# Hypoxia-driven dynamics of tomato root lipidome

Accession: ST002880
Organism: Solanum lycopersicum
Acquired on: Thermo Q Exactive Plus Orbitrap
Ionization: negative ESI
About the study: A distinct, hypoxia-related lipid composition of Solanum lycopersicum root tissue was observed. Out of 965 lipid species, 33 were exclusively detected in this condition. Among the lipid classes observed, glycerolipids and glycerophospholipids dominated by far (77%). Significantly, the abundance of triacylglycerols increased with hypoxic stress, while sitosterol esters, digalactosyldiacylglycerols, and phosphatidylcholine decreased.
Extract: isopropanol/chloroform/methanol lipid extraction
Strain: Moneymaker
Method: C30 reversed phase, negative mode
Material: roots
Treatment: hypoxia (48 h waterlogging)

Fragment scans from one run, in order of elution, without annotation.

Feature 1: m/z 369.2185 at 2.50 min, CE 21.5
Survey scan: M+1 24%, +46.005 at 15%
295.1820;999,
179.2084;308,
162.8790;298

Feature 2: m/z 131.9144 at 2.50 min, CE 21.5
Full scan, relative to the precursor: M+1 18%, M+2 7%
115.9194;999,
99.9243;93,
100.9321;59

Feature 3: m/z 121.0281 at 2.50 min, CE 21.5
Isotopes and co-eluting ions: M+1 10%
121.0282;999,
71.0608;84,
94.0283;55,
111.0720;20

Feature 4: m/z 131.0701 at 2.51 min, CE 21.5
113.9249;999,
99.9243;356,
131.0702;207,
87.0434;202,
85.0644;97,
98.9376;47,
81.0739;42

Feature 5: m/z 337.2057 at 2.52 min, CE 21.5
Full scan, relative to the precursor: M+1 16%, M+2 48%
337.2055;999,
69.4673;23,
69.4716;14,
246.8246;9

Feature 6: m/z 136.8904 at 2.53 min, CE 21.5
136.8905;999,
93.0331;139,
113.9352;14

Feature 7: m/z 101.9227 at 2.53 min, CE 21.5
99.9243;999,
101.9227;427

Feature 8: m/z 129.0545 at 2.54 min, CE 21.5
99.9244;999,
85.0279;534,
129.0546;276,
101.0229;218,
62.0830;150

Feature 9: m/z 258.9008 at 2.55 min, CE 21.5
200.8582;999,
99.9242;46,
69.5917;37

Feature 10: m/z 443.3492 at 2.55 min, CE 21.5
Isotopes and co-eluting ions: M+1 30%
102.0546;999,
70.0759;788,
112.9843;150,
70.0719;119,
113.0223;92,
281.8887;87,
401.9385;86,
245.9116;77,
104.0469;76,
94.0472;75

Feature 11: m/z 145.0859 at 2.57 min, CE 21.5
115.9194;999,
100.9322;819,
116.9194;100,
101.9322;93,
99.9242;64,
116.9271;49

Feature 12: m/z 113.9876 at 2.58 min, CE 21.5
68.9943;999,
69.9976;867,
97.9298;677,
113.9874;137,
112.0252;47,
57.9738;37

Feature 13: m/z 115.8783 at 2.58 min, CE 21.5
99.9243;999,
70.0331;167,
115.8777;52

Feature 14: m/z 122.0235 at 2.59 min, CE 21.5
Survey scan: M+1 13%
122.0235;999,
94.0284;376,
70.4394;264,
70.4351;261,
70.8701;67,
106.3466;67,
64.5486;61

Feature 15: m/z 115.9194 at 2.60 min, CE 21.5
115.9194;999,
99.9243;112,
70.4464;23

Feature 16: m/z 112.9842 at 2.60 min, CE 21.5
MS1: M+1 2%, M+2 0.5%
68.9942;999,
112.9842;105

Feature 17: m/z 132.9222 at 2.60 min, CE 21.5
115.9194;999,
132.9222;182,
100.9321;85,
116.9193;47

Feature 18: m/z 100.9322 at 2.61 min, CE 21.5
100.9322;999,
99.9243;259,
100.9246;228,
100.9629;7,
100.8982;7

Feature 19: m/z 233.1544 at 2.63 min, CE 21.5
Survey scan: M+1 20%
233.1543;999,
188.9418;13,
159.0645;8,
129.0176;7,
60.9999;6,
112.0139;6,
216.1603;6

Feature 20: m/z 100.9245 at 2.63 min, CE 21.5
100.9246;999,
83.9293;24

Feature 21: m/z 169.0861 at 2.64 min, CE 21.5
125.0959;999,
169.0863;337,
125.0595;81,
71.0486;80,
97.0644;61

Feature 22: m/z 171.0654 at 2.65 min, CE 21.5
127.0751;999,
171.0655;282,
115.9193;158,
127.1115;133,
109.0648;128,
114.9327;75,
110.8937;69,
83.0489;68,
129.1239;56

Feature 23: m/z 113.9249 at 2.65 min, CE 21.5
113.9249;999,
68.9942;134,
69.9976;118,
97.9299;107

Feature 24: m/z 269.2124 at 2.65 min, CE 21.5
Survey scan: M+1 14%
269.2124;999,
130.8728;13

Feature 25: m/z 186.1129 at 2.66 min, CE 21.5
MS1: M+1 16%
186.1128;999,
125.0958;848,
158.8922;92,
139.8882;35,
99.9246;33,
142.0946;32,
169.0861;29,
143.0703;26

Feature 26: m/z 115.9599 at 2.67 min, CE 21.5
99.9243;999,
115.9608;63

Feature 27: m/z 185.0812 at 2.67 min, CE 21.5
141.0910;999,
185.0815;639,
70.9420;365,
156.8937;347,
140.8987;236,
125.0960;201,
99.9242;125,
141.9044;99,
123.0804;82,
138.8893;73

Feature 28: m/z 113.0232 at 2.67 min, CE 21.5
68.9942;999

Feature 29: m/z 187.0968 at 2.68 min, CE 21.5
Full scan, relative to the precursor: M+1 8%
187.0969;999,
125.0958;498,
159.8932;41,
143.8979;38,
113.9249;38,
142.8972;37,
158.8918;30,
115.9190;24,
126.0994;21,
169.0856;21

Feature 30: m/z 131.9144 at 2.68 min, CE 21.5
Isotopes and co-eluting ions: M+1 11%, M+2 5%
115.9194;999,
99.9243;63,
100.9321;52

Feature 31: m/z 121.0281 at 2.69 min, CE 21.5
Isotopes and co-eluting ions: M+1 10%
121.0282;999,
94.0285;45,
68.9642;22,
66.9854;21

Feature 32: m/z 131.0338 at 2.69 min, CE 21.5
113.9249;999,
99.9243;306,
87.0436;171,
131.0337;110,
85.0643;82,
98.9376;66,
129.1191;35

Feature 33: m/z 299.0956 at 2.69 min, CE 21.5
299.0956;999,
116.9272;142,
71.0629;43,
71.0586;42,
255.1056;31,
99.9243;30,
199.8513;26,
115.9193;25,
90.9218;22,
208.8695;21

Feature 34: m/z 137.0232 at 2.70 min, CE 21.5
93.0331;999,
137.0233;786,
131.0707;143

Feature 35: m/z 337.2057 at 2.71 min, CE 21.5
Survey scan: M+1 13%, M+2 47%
337.2056;999,
69.4665;27,
246.8245;13,
69.4708;12

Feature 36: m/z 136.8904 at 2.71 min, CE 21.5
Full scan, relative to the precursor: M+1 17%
136.8905;999,
71.0304;83,
93.0330;78,
99.9245;16

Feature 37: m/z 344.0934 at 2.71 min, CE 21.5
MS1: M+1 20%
299.0954;999,
149.9356;723,
99.9243;493,
115.9191;453,
144.9221;401,
193.9257;326,
209.8672;220,
100.9326;198,
147.9202;148,
148.9171;115

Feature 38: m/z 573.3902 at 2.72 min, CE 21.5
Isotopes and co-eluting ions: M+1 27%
513.3689;999,
288.2925;806,
57.0422;58,
513.2917;39

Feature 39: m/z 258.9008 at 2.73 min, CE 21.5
200.8582;999,
99.9243;48

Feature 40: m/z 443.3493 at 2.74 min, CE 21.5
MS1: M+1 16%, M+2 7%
102.0546;999,
199.8499;89,
339.3401;86,
393.7797;69,
186.8581;64,
282.2506;63,
69.9558;62

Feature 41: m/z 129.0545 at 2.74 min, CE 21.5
99.9243;999,
85.0281;408,
129.0548;300,
84.9837;176,
120.9703;126

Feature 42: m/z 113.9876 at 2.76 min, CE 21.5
68.9942;999,
69.9976;824,
97.9299;668,
70.0336;363,
113.9876;182,
73.9954;34,
63.9401;32

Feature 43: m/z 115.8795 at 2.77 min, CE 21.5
99.9244;999,
69.8184;250

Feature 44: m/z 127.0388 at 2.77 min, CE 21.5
83.0489;999,
127.0388;703,
76.9898;427,
115.1547;386

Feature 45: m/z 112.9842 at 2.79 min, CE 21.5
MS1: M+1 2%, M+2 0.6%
68.9942;999,
112.9842;87

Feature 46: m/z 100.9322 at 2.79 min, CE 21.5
100.9322;999,
99.9243;263,
100.9246;232,
100.9631;7,
100.8980;6

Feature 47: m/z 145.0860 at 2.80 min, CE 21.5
115.9193;999,
100.9322;878,
69.0216;187,
69.0258;146,
116.9194;107,
101.9323;85,
99.9243;72,
116.9273;42

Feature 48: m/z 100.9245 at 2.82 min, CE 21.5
100.9322;999,
99.9244;298,
100.9246;269,
100.9670;6

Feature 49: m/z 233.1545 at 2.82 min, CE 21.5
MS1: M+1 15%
233.1544;999,
83.0487;14,
159.0651;13,
188.9430;11,
135.8964;7,
56.9294;6

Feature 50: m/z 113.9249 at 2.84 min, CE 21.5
113.9249;999,
68.9942;179,
69.9976;168,
97.9299;121,
70.0281;9

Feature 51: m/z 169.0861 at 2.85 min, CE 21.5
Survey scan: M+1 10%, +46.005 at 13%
125.0959;999,
169.0861;419,
134.8936;130,
125.0598;120,
71.0488;70,
97.0644;67,
134.8639;39

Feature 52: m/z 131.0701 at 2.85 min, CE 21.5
113.9249;999,
99.9244;401,
87.0437;401,
131.0701;259,
85.0644;99,
98.9380;67,
109.0421;35

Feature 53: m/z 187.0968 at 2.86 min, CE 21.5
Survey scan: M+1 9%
187.0969;999,
125.0959;499,
126.0993;19,
169.0858;18,
158.8922;18

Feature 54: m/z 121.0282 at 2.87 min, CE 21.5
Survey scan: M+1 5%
121.0282;999,
70.9951;75,
94.0284;34,
75.9613;21

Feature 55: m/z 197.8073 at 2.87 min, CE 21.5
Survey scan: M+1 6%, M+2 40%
197.8073;999,
162.8380;248,
160.8411;106,
112.9842;23,
153.0912;14

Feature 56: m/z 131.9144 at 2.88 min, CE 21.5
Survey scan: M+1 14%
115.9194;999,
99.9243;65,
100.9321;53

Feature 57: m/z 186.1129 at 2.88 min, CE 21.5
125.0959;999,
186.1128;996,
158.8922;65,
169.0855;49,
99.9246;44,
142.8966;39

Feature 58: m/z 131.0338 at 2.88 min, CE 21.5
113.9249;999,
87.0437;442,
99.9243;306,
131.0337;202,
85.0644;139,
98.9377;46,
113.0233;37

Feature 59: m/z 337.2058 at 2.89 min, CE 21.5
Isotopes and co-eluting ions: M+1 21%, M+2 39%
337.2057;999,
69.4530;23

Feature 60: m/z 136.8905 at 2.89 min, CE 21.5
136.8905;999,
93.0332;72,
91.9062;6,
64.0890;6,
99.9244;6,
62.0637;5

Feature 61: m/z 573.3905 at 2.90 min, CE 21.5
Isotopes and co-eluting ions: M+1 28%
513.3691;999,
288.2927;752,
57.0423;49,
513.2904;33

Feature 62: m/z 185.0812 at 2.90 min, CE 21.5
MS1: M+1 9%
141.0909;999,
185.0812;865,
125.0960;286,
156.8938;235,
71.0601;198,
140.8667;135,
140.8992;130,
141.9041;109,
71.0643;107,
99.9243;95

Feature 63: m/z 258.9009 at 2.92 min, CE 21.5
200.8583;999,
99.9242;46

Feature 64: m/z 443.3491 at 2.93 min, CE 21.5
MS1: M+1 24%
102.0546;999,
199.8504;778,
325.7235;265,
113.0232;108,
104.9002;98

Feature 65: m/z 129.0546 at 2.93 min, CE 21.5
99.9244;999,
85.0281;597,
84.9373;380,
129.0544;301,
101.0231;220

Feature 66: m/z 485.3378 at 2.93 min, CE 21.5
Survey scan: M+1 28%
288.2927;999,
485.3383;329,
214.0486;34

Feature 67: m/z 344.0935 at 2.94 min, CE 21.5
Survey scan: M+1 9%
299.0959;999,
149.9360;602,
99.9242;566,
193.9256;508,
115.9193;385,
144.9224;382,
209.8671;290,
148.9171;181,
225.7980;178,
100.9322;149

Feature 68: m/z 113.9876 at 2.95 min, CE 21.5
68.9943;999,
69.9976;926,
97.9299;533,
113.9877;185,
70.9401;157

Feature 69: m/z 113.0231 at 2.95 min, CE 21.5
68.9942;999

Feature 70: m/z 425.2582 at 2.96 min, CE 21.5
425.2578;999,
71.0956;72,
125.5006;15,
85.7796;15,
102.1739;14,
126.7402;14,
50.8131;13

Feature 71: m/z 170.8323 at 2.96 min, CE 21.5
170.8325;999,
127.0752;662,
109.0646;93,
127.1115;79,
126.0992;64,
125.0955;50

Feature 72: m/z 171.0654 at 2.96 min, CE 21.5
127.0752;999,
171.0657;467,
127.1113;113,
136.8906;100,
115.9192;95,
97.9297;75,
111.0801;71,
109.0647;66,
97.9994;65,
91.8704;65

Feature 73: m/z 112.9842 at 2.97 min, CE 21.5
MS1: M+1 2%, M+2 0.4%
68.9942;999,
112.9842;90

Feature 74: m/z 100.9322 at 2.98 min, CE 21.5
100.9322;999,
99.9243;276,
100.9247;256,
100.9665;8,
100.9013;8

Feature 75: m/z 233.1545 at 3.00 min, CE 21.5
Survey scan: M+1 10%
233.1544;999,
83.0487;12,
188.9420;9,
97.0645;9,
129.0176;8,
159.0656;7,
138.8974;7,
146.1777;7,
127.1171;7,
144.8873;6

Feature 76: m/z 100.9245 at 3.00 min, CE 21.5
100.9246;999,
71.0972;50

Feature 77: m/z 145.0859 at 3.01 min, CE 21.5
115.9194;999,
100.9322;882,
69.0459;351,
116.9194;116,
99.9243;87,
101.9323;77,
116.9274;52,
101.0592;38

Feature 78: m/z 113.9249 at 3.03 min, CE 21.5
113.9249;999,
68.9942;184,
69.9976;172,
97.9299;118

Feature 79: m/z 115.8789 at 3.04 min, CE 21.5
99.9243;999,
115.8813;46

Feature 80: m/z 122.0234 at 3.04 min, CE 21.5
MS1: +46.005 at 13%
69.0395;999,
122.0233;775,
94.0284;255,
69.0353;253,
74.0093;43

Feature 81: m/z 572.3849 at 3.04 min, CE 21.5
512.3626;999,
287.2863;389,
513.3674;181,
288.2926;61,
56.9303;49,
224.0684;37

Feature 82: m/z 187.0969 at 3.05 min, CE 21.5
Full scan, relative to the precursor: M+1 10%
187.0968;999,
125.0959;436,
126.0990;45,
113.9249;31,
143.8979;30,
115.9194;30,
159.8927;29,
158.8919;29,
169.0864;27,
142.8972;27

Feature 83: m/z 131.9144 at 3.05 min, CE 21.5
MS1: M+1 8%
115.9194;999,
99.9242;71,
100.9322;62

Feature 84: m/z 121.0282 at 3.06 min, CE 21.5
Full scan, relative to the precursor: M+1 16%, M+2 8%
121.0282;999,
94.0282;40,
59.9094;14

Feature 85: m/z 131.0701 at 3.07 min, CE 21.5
113.9249;999,
87.0437;631,
99.9243;473,
131.0702;360,
85.0644;190,
113.0230;66,
98.9375;63

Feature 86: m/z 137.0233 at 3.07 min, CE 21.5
137.0231;999,
93.0330;934,
99.9245;178,
121.0363;129

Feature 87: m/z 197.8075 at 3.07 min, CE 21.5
197.8073;999,
162.8379;253,
160.8411;112,
112.9842;41,
153.0916;23,
61.9866;19

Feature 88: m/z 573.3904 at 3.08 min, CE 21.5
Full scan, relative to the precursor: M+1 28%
513.3691;999,
288.2927;371,
57.0423;57

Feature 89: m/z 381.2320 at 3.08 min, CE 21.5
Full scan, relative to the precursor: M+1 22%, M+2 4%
381.2318;999,
70.5556;25

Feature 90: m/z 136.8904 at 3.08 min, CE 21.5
136.8905;999,
93.0331;94,
108.8982;13

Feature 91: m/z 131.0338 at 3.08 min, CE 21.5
113.9249;999,
99.9242;340,
87.0438;321,
131.0336;129,
85.0644;102,
98.9379;63,
113.0230;43,
118.0372;39

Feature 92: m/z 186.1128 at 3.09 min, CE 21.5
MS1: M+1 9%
186.1127;999,
125.0959;694,
158.8924;63,
142.8973;46,
141.9041;44,
142.0941;40,
169.0868;34,
127.8883;29,
139.8885;27,
97.9140;24

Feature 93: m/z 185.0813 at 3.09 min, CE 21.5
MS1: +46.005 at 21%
141.0907;999,
185.0808;675,
140.8986;294,
156.8934;273,
125.0957;165,
123.0802;107,
138.8900;85,
97.0641;79,
99.9245;79,
139.8886;73

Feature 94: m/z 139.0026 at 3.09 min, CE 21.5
139.0023;999,
71.0311;944,
111.0073;914,
97.0276;244,
102.8861;244,
90.9357;231,
105.9144;225

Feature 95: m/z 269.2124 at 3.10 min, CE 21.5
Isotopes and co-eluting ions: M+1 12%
269.2122;999,
146.9127;37,
55.9553;31

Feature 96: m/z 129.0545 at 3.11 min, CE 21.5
99.9244;999,
85.0279;684,
129.0539;525,
84.9833;292,
59.0706;193

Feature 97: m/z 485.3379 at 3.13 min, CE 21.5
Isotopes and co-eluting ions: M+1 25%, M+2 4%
288.2927;999,
485.3379;706,
196.0374;59,
53.9276;37,
214.0482;30

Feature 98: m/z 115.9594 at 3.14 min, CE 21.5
99.9243;999,
69.2690;429

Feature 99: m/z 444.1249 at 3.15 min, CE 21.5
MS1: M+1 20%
399.1270;999,
99.9243;615,
144.9223;400,
115.9194;349,
199.8504;160,
100.9321;159,
70.9417;121,
325.7235;81,
400.1355;38

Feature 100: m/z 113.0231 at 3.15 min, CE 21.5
68.9942;999
